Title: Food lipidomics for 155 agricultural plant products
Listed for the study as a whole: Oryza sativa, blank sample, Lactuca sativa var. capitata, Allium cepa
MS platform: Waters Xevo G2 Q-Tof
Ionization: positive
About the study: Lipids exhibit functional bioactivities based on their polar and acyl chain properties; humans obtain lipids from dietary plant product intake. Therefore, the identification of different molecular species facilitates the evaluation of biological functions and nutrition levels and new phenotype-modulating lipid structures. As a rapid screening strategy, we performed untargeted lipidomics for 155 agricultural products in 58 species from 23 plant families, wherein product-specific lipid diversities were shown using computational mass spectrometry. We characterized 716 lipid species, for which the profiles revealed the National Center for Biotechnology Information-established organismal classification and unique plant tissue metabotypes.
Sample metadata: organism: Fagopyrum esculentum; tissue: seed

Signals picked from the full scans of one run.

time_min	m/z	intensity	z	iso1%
6.69	239.159	6.8e2	-	-
6.69	213.150	6.0e2	-	-
6.70	209.116	7.4e2	-	-
6.70	917.725	1.2e3	-	-
6.70	267.159	7.0e2	-	-
6.70	908.794	6.7e2	-	-
6.71	695.630	1.7e3	-	-
6.71	119.089	7.6e2	-	-
6.71	205.086	8.9e2	-	-
6.71	1051.814	8.5e2	-	-
6.71	1055.781	6.5e2	-	-
6.72	164.960	6.1e2	-	-
6.72	889.767	1.2e3	-	-
6.72	958.793	7.9e2	1	50
6.72	171.139	7.2e2	-	-
6.72	836.747	7.2e2	-	-
6.72	318.191	7.0e2	-	-
6.72	185.083	6.9e2	-	-
6.73	129.103	1.4e3	-	-
6.73	245.136	7.8e2	-	-
6.73	393.295	7.5e2	-	-
6.73	742.588	7.2e2	-	-
6.73	519.294	6.6e2	-	-
6.73	708.648	1.6e3	-	-
6.73	103.114	7.9e2	-	-
6.73	931.797	7.7e2	-	-
6.73	260.154	7.4e2	-	-
6.73	1056.798	6.8e2	-	-
6.73	907.760	6.5e2	-	-
6.73	858.724	6.3e2	-	-
6.74	171.150	1.1e3	-	-
6.74	211.098	7.2e2	-	-
6.74	766.685	1.2e3	-	-
6.74	255.159	1.1e3	-	-
6.74	253.145	8.1e2	-	-
6.75	409.381	1.4e3	-	-
6.75	183.102	1.3e3	-	-
6.75	399.341	1.1e3	-	-
6.75	774.268	9.3e2	-	-
6.75	269.139	8.4e2	-	-
6.75	738.669	6.6e2	-	-
6.75	692.622	6.5e2	-	-
6.75	765.675	1.1e3	-	-
6.75	371.315	9.1e2	-	-
6.75	745.587	8.1e2	-	-
6.75	714.498	7.4e2	-	-
6.76	765.691	1.6e3	-	-
6.76	862.737	1.1e3	-	-
6.76	409.387	1.1e3	-	-
6.76	151.095	9.0e2	-	-
6.76	449.338	8.3e2	-	-
6.76	697.642	8.1e2	-	-
6.76	903.534	7.3e2	-	-
6.78	707.641	1.8e3	-	-
6.78	420.321	1.6e3	-	-
6.78	193.144	1.4e3	-	-
6.78	772.278	1.1e3	1	46
6.78	246.174	6.6e2	-	-
6.79	932.785	1.7e3	-	-
6.79	213.115	1.1e3	-	-
6.80	399.347	1.0e3	-	-
6.80	719.548	5.9e2	-	-
6.80	925.699	1.0e3	-	-
6.80	717.515	9.8e2	-	-
6.80	915.777	9.2e2	-	-
6.80	1076.839	8.2e2	-	-
6.80	945.791	7.8e2	1	33
6.81	716.521	1.3e3	-	-
6.81	111.092	7.9e2	-	-
6.81	253.142	5.9e2	-	-
6.82	735.658	1.3e3	-	-
6.82	722.654	1.2e3	1	56
6.82	862.758	1.1e3	-	-
6.82	701.598	6.7e2	-	-
6.82	199.140	6.0e2	-	-
6.83	720.659	9.5e2	-	-
6.85	861.724	1.6e3	-	-
6.85	651.648	1.5e3	-	-
6.85	909.711	1.3e3	-	-
6.87	225.109	9.0e2	-	-
6.87	139.074	7.9e2	-	-
6.87	944.797	7.3e2	-	-
6.87	113.064	6.0e2	-	-
6.87	1004.837	6.0e2	-	-
6.88	854.723	1.6e3	1	36
6.88	935.726	9.4e2	-	-
6.88	117.092	7.7e2	-	-
6.88	288.183	6.7e2	-	-
6.89	862.739	1.8e3	1	66
6.89	861.760	1.1e3	-	-
6.89	157.088	7.9e2	-	-
6.89	141.093	6.2e2	-	-
6.89	717.527	6.0e2	-	-
6.90	891.766	1.7e3	-	-
6.90	958.809	9.3e2	1	67
6.90	865.677	8.3e2	-	-
6.90	934.788	6.2e2	-	-
6.90	274.167	5.9e2	-	-
6.91	822.733	1.4e3	-	-
6.91	902.789	1.2e3	1	77
